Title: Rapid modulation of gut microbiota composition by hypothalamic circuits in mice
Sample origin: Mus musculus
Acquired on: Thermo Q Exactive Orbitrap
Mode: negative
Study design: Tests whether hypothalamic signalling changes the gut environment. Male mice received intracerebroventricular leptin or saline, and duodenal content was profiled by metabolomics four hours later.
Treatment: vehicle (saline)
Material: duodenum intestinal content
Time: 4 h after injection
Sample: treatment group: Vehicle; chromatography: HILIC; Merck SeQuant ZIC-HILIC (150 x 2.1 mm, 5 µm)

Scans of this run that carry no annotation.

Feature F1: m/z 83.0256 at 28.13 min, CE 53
moz:82.9547 h:32 | moz:83.0257 h:100

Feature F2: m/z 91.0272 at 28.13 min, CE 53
moz:51.2260 h:98 | moz:51.9978 h:85 | moz:79.3671 h:100

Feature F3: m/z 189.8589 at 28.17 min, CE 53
moz:61.9884 h:100 | moz:143.8665 h:63 | moz:161.8770 h:45 | moz:189.8602 h:4

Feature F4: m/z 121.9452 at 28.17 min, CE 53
moz:61.9883 h:100 | moz:91.9909 h:4

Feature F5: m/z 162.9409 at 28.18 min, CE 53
moz:52.4749 h:4 | moz:53.3527 h:4 | moz:61.9883 h:100 | moz:96.3812 h:4 | moz:96.9705 h:5 |
moz:111.5930 h:5 | moz:123.3275 h:5

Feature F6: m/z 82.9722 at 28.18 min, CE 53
moz:50.3615 h:72 | moz:51.0061 h:89 | moz:52.4558 h:95 | moz:57.1322 h:79 | moz:57.8610 h:75 |
moz:59.7323 h:79 | moz:60.1121 h:79 | moz:63.0833 h:74 | moz:68.7964 h:100

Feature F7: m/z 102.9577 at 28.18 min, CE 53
moz:61.9883 h:100 | moz:63.0390 h:41 | moz:69.9573 h:41 | moz:81.9933 h:47

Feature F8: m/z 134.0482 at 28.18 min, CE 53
moz:65.9129 h:15 | moz:92.0260 h:18 | moz:107.0375 h:51 | moz:134.0484 h:100

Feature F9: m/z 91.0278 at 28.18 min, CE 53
moz:50.6259 h:73 | moz:65.0701 h:76 | moz:72.9164 h:74 | moz:82.3125 h:100

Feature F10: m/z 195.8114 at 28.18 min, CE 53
moz:61.9883 h:34 | moz:91.9921 h:30 | moz:140.0826 h:23 | moz:160.8438 h:100 | moz:181.0744 h:25 |
moz:195.8114 h:39

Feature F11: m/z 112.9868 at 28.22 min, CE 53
moz:68.9958 h:100 | moz:112.9870 h:4

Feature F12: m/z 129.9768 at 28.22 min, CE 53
moz:50.1777 h:4 | moz:50.7182 h:4 | moz:58.3121 h:4 | moz:61.5892 h:4 | moz:61.9883 h:100 |
moz:64.7542 h:4 | moz:81.6280 h:5 | moz:91.9890 h:10 | moz:91.9944 h:6

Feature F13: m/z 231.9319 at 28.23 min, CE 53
moz:61.9884 h:100 | moz:91.9902 h:6 | moz:99.9270 h:16 | moz:125.0910 h:3

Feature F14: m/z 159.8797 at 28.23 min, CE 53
moz:61.9883 h:100 | moz:67.0303 h:14 | moz:141.8694 h:90 | moz:151.0854 h:18 | moz:159.8802 h:57

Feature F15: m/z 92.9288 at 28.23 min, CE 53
moz:51.9972 h:28 | moz:62.0932 h:29 | moz:65.0145 h:57 | moz:65.9986 h:50 | moz:92.9288 h:100

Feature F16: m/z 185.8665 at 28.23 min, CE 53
moz:61.0633 h:19 | moz:61.9883 h:100 | moz:66.9462 h:12 | moz:91.9905 h:29 | moz:125.1200 h:14 |
moz:139.8745 h:57 | moz:157.8848 h:32

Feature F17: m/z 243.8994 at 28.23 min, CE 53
moz:52.1743 h:5 | moz:59.1618 h:6 | moz:61.9883 h:100 | moz:80.8747 h:6 | moz:83.3419 h:6 |
moz:86.0272 h:6 | moz:92.3516 h:7 | moz:140.4532 h:8 | moz:165.7363 h:9 | moz:195.7247 h:7 |
moz:229.6080 h:8

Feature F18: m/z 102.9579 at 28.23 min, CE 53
moz:61.9886 h:56 | moz:87.1076 h:45 | moz:91.9909 h:100 | moz:97.2206 h:40

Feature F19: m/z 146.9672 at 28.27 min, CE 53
moz:61.9883 h:100

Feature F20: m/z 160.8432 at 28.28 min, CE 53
moz:68.3512 h:2 | moz:72.8415 h:2 | moz:149.7269 h:2 | moz:160.8435 h:100

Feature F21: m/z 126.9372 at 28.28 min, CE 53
moz:66.0375 h:11 | moz:82.9465 h:100 | moz:91.9907 h:11

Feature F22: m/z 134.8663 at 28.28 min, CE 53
moz:51.0559 h:5 | moz:65.0145 h:43 | moz:66.0099 h:22 | moz:89.0254 h:9 | moz:92.0263 h:100 |
moz:106.0303 h:6 | moz:134.8668 h:41

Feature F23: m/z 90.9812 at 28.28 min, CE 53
moz:52.8789 h:78 | moz:54.5320 h:81 | moz:60.0784 h:89 | moz:66.4084 h:100 | moz:68.7315 h:100 |
moz:70.8158 h:82 | moz:77.5463 h:87

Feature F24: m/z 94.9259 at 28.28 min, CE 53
moz:52.5607 h:62 | moz:59.0729 h:72 | moz:63.2423 h:63 | moz:70.1952 h:65 | moz:87.6771 h:69 |
moz:94.9261 h:100

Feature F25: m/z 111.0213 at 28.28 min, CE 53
moz:78.9595 h:100 | moz:90.9041 h:29 | moz:91.9879 h:43 | moz:91.9927 h:55 | moz:111.0216 h:61

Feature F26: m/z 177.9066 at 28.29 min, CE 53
moz:51.5381 h:11 | moz:51.6842 h:9 | moz:60.0453 h:9 | moz:60.8776 h:10 | moz:61.9884 h:100 |
moz:67.2543 h:11 | moz:89.8242 h:10 | moz:142.4196 h:15 | moz:145.8718 h:10 | moz:158.2233 h:13

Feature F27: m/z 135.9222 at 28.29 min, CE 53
moz:61.9883 h:100 | moz:66.0183 h:11 | moz:79.9079 h:11 | moz:93.0298 h:17 | moz:120.8730 h:12

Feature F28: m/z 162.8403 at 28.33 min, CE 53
moz:59.9184 h:3 | moz:61.9884 h:74 | moz:62.9190 h:3 | moz:76.0699 h:3 | moz:101.9467 h:3 |
moz:162.8404 h:100

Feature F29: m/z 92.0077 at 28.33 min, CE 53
moz:58.5877 h:89 | moz:87.2598 h:100

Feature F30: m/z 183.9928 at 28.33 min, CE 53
moz:57.9756 h:6 | moz:68.9958 h:100 | moz:69.9992 h:54 | moz:112.9869 h:12 | moz:113.9903 h:22

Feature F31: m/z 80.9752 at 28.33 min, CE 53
moz:58.9360 h:97 | moz:73.6090 h:100

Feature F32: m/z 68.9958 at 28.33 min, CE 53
moz:51.3365 h:100 | moz:54.7319 h:85 | moz:57.2237 h:90 | moz:67.3760 h:100

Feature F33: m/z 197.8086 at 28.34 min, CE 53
moz:61.9884 h:100 | moz:91.9909 h:29 | moz:162.8405 h:95 | moz:197.8086 h:24

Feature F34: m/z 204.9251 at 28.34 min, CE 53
moz:54.0005 h:5 | moz:61.9883 h:100 | moz:130.9027 h:6 | moz:134.0928 h:5 | moz:168.1862 h:5

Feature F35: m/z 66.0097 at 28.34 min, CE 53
moz:56.7945 h:2 | moz:66.0098 h:100

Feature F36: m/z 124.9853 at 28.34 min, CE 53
moz:61.9883 h:100 | moz:91.3942 h:4 | moz:91.9924 h:9

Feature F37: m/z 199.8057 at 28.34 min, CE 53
moz:91.9929 h:62 | moz:123.9326 h:42 | moz:162.8403 h:75 | moz:164.8373 h:100

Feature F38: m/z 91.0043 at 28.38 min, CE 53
moz:50.5642 h:100 | moz:52.0391 h:93 | moz:56.7496 h:81 | moz:62.5881 h:83 | moz:63.6745 h:88 |
moz:69.4135 h:85 | moz:72.3130 h:95

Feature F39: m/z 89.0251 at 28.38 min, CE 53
moz:54.0052 h:4 | moz:54.9820 h:3 | moz:71.0141 h:3 | moz:87.0096 h:3 | moz:89.0252 h:100

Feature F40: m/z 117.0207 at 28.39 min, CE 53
moz:53.0109 h:8 | moz:73.0298 h:100 | moz:91.9909 h:23 | moz:99.9268 h:44 | moz:117.0211 h:20

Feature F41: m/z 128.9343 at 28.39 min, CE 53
moz:53.8653 h:17 | moz:57.0844 h:16 | moz:74.3181 h:17 | moz:84.9437 h:100 | moz:119.5935 h:18

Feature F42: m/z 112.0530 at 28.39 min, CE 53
moz:52.3582 h:13 | moz:97.1904 h:17 | moz:112.0534 h:100

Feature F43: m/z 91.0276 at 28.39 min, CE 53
moz:58.2344 h:78 | moz:60.0973 h:92 | moz:71.8076 h:83 | moz:76.7438 h:100

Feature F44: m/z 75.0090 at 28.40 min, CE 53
moz:53.9951 h:20 | moz:56.9704 h:17 | moz:60.0752 h:19 | moz:61.8161 h:18 | moz:70.0453 h:17 |
moz:71.9745 h:18 | moz:75.0092 h:100

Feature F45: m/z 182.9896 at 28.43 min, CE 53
moz:68.9960 h:100 | moz:112.9872 h:25

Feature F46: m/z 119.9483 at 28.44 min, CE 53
moz:61.9885 h:100

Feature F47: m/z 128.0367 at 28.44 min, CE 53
moz:74.0413 h:6 | moz:91.9917 h:10 | moz:125.1203 h:6 | moz:128.0367 h:100

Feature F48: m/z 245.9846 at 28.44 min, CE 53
moz:61.9884 h:100

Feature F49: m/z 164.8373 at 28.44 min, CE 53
moz:60.0331 h:8 | moz:61.9886 h:12 | moz:91.9926 h:12 | moz:164.8374 h:100

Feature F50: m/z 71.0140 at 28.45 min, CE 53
moz:65.9022 h:10 | moz:71.0140 h:100

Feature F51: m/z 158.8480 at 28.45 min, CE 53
moz:54.6421 h:37 | moz:55.3699 h:42 | moz:57.3152 h:44 | moz:87.1253 h:49 | moz:91.4713 h:46 |
moz:97.3578 h:48 | moz:139.6972 h:53 | moz:156.5709 h:54 | moz:158.8482 h:100

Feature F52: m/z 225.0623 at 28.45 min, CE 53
moz:82.5523 h:54 | moz:91.9882 h:64 | moz:91.9929 h:100 | moz:135.6038 h:56 | moz:185.4930 h:59 |
moz:213.6546 h:61

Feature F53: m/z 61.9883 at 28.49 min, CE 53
moz:61.9885 h:100

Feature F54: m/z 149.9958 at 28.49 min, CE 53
moz:86.9860 h:27 | moz:91.9912 h:37 | moz:106.0063 h:51 | moz:149.9958 h:100

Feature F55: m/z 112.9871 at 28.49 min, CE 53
moz:68.9959 h:100 | moz:112.9870 h:4

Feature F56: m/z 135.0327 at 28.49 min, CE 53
moz:65.0146 h:44 | moz:66.0100 h:11 | moz:89.0253 h:7 | moz:92.0263 h:100 | moz:135.0327 h:73

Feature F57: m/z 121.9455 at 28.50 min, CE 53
moz:61.9884 h:100

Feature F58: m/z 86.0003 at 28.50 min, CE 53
moz:50.9455 h:7 | moz:60.0690 h:8 | moz:66.9325 h:7 | moz:86.0003 h:100

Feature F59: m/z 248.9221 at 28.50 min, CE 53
moz:61.9885 h:47 | moz:79.1121 h:16 | moz:91.9890 h:22 | moz:91.9941 h:23 | moz:99.9272 h:100 |
moz:115.9220 h:20 | moz:148.8136 h:17 | moz:200.7871 h:18

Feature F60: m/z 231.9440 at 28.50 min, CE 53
moz:61.9884 h:100 | moz:99.9268 h:13

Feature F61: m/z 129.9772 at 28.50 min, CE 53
moz:51.0472 h:4 | moz:60.9177 h:4 | moz:61.2860 h:4 | moz:61.9884 h:100 | moz:64.2377 h:4 |
moz:105.4863 h:4

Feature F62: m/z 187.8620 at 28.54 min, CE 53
moz:61.9884 h:100 | moz:141.8696 h:64 | moz:159.8801 h:39 | moz:187.8626 h:6

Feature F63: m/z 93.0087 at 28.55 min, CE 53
moz:60.0754 h:27 | moz:62.8926 h:30 | moz:65.0149 h:80 | moz:65.9989 h:52 | moz:93.0108 h:100

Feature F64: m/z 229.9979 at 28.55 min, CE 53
moz:68.9960 h:100 | moz:69.9994 h:27 | moz:78.9802 h:4 | moz:88.0506 h:4 | moz:91.9898 h:5 |
moz:112.9873 h:17 | moz:113.9906 h:13 | moz:183.9934 h:4 | moz:212.9299 h:5

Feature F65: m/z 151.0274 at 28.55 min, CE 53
moz:91.9919 h:57 | moz:97.0198 h:29 | moz:103.1188 h:30 | moz:104.8610 h:28 | moz:108.0217 h:60 |
moz:151.0275 h:100

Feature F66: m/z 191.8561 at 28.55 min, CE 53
moz:61.9884 h:100 | moz:91.9892 h:18 | moz:91.9946 h:15 | moz:145.8638 h:55 | moz:163.8742 h:22

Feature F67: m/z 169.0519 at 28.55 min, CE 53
moz:81.0156 h:85 | moz:85.0307 h:100 | moz:95.9222 h:89 | moz:107.0532 h:91

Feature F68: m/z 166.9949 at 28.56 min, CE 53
moz:68.9958 h:100 | moz:91.9925 h:24 | moz:106.1440 h:18 | moz:158.1785 h:23

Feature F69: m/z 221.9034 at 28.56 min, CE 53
moz:91.9920 h:100 | moz:99.9272 h:77 | moz:129.1441 h:62 | moz:205.9899 h:61

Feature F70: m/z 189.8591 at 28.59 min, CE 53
moz:61.9884 h:100 | moz:143.8667 h:46 | moz:161.8771 h:34 | moz:189.8602 h:4

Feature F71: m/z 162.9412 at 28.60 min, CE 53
moz:60.9945 h:3 | moz:61.9884 h:100 | moz:64.0925 h:3 | moz:70.8907 h:4 | moz:91.9914 h:4

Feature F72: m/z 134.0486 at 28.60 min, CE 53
moz:57.8932 h:18 | moz:92.0260 h:28 | moz:107.0380 h:48 | moz:134.0490 h:100

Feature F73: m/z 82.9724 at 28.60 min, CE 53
moz:52.1037 h:83 | moz:66.4158 h:86 | moz:69.6721 h:83 | moz:69.6852 h:93 | moz:71.4967 h:100 |
moz:80.8919 h:98

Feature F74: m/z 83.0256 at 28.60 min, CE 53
moz:50.1185 h:14 | moz:79.3232 h:20 | moz:83.0259 h:100

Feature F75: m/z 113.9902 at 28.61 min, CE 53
moz:63.9680 h:56 | moz:68.9959 h:100 | moz:69.9992 h:92 | moz:79.0476 h:60 | moz:91.9931 h:62

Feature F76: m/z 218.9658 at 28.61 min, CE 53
moz:58.0590 h:16 | moz:61.9883 h:100 | moz:68.9959 h:79 | moz:154.9490 h:33 | moz:214.8207 h:19

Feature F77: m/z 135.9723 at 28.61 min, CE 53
moz:61.9884 h:100 | moz:73.9455 h:10 | moz:89.0254 h:11 | moz:91.9905 h:15 | moz:135.9720 h:14

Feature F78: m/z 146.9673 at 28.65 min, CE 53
moz:61.9884 h:100

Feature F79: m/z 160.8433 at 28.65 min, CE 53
moz:58.0008 h:5 | moz:77.8701 h:4 | moz:91.9912 h:9 | moz:129.0182 h:4 | moz:160.8434 h:100

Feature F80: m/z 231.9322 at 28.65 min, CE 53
moz:61.9885 h:100 | moz:79.8834 h:3 | moz:91.9914 h:8 | moz:99.9272 h:16

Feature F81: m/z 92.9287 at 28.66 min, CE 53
moz:64.0068 h:25 | moz:65.0148 h:100 | moz:65.9989 h:44 | moz:92.9291 h:69

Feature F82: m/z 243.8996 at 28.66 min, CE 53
moz:61.9884 h:100 | moz:91.9897 h:14 | moz:159.0652 h:8 | moz:194.8906 h:8

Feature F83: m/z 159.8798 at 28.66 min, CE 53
moz:61.9884 h:100 | moz:70.0577 h:21 | moz:82.8946 h:22 | moz:91.9883 h:25 | moz:91.9933 h:31 |
moz:141.8703 h:27 | moz:159.8811 h:25

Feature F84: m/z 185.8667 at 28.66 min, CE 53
moz:55.9372 h:17 | moz:61.9885 h:100 | moz:82.9916 h:23 | moz:91.9911 h:28 | moz:112.9204 h:24 |
moz:139.8742 h:53 | moz:140.0918 h:23 | moz:157.8850 h:35

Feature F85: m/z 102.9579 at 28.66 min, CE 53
moz:53.4829 h:35 | moz:56.1684 h:36 | moz:57.1872 h:41 | moz:59.6960 h:37 | moz:61.9885 h:100 |
moz:68.6507 h:35 | moz:91.9927 h:73 | moz:95.9839 h:42 | moz:97.4485 h:39

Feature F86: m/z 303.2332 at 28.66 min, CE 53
moz:56.9304 h:32 | moz:91.9916 h:100 | moz:113.9560 h:35 | moz:123.0346 h:38 | moz:223.0082 h:53

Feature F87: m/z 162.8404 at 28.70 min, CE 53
moz:61.9884 h:100 | moz:97.5687 h:5 | moz:113.4654 h:5 | moz:162.8407 h:87

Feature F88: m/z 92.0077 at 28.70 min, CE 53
moz:51.1056 h:83 | moz:58.3215 h:100 | moz:77.6541 h:91 | moz:89.4194 h:88

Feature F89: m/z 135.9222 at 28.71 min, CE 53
moz:61.9884 h:100 | moz:91.9891 h:11 | moz:93.0298 h:11

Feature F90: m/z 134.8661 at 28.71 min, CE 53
moz:65.0146 h:40 | moz:66.0099 h:11 | moz:92.0263 h:100 | moz:99.9440 h:5 | moz:134.8669 h:37

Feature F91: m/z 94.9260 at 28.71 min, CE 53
moz:52.8563 h:33 | moz:53.8927 h:27 | moz:58.6515 h:32 | moz:90.7725 h:38 | moz:91.9920 h:100 |
moz:94.9261 h:50
